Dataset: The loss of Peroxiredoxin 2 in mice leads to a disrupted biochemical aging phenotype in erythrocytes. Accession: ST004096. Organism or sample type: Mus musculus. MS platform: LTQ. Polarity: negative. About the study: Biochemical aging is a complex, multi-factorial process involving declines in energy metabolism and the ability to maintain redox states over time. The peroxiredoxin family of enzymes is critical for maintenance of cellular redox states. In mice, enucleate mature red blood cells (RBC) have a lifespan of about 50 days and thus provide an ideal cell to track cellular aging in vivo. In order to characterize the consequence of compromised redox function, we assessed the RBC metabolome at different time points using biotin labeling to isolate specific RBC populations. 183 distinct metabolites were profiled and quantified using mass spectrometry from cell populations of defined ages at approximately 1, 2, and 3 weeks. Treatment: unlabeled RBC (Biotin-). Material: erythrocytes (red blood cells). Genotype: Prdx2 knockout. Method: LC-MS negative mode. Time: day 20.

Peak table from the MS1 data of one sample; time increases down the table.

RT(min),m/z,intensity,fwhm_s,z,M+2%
5.98,196.1,3.5e3,14,-,-
5.98,656.6,2.7e3,4,-,-
5.99,888.9,1.3e4,10,-,-
5.99,863.4,9.0e3,5,1,-
5.99,201.2,7.8e3,16,-,-
5.99,169.2,7.8e3,22,-,-
5.99,872.3,7.3e3,4,-,-
5.99,197.2,6.3e3,10,-,-
5.99,654.7,6.0e3,8,-,-
5.99,808.5,5.6e3,3,-,-
5.99,388.9,4.8e3,4,-,-
5.99,666.9,4.5e3,4,-,-
5.99,302.3,4.5e3,4,-,-
5.99,467.5,4.5e3,5,-,-
5.99,854.3,4.2e3,7,-,-
5.99,378.5,3.8e3,4,-,-
5.99,609.7,3.7e3,3,-,-
5.99,380.4,3.4e3,3,-,-
5.99,442.0,2.6e3,3,-,-
5.99,703.7,2.3e3,4,-,-
5.99,860.3,9.2e3,5,-,-
5.99,357.2,6.6e3,5,-,-
5.99,499.3,5.8e3,3,-,-
5.99,286.5,5.1e3,7,-,-
5.99,778.8,5.1e3,4,-,-
5.99,376.3,5.1e3,5,-,-
5.99,358.2,4.1e3,4,-,-
5.99,632.6,3.6e3,6,-,-
5.99,550.6,2.8e3,4,-,-
5.99,553.3,2.2e3,3,-,-
6.00,392.7,1.0e4,8,-,-
6.00,554.6,1.0e4,2,-,-
6.00,722.6,9.2e3,2,-,-
6.00,399.2,8.5e3,4,-,-
6.00,262.3,7.0e3,8,-,-
6.00,401.3,5.8e3,4,-,-
6.00,431.3,5.7e3,11,-,-
6.00,667.7,4.9e3,8,-,-
6.00,366.7,4.6e3,5,-,-
6.00,491.2,4.1e3,2,-,-
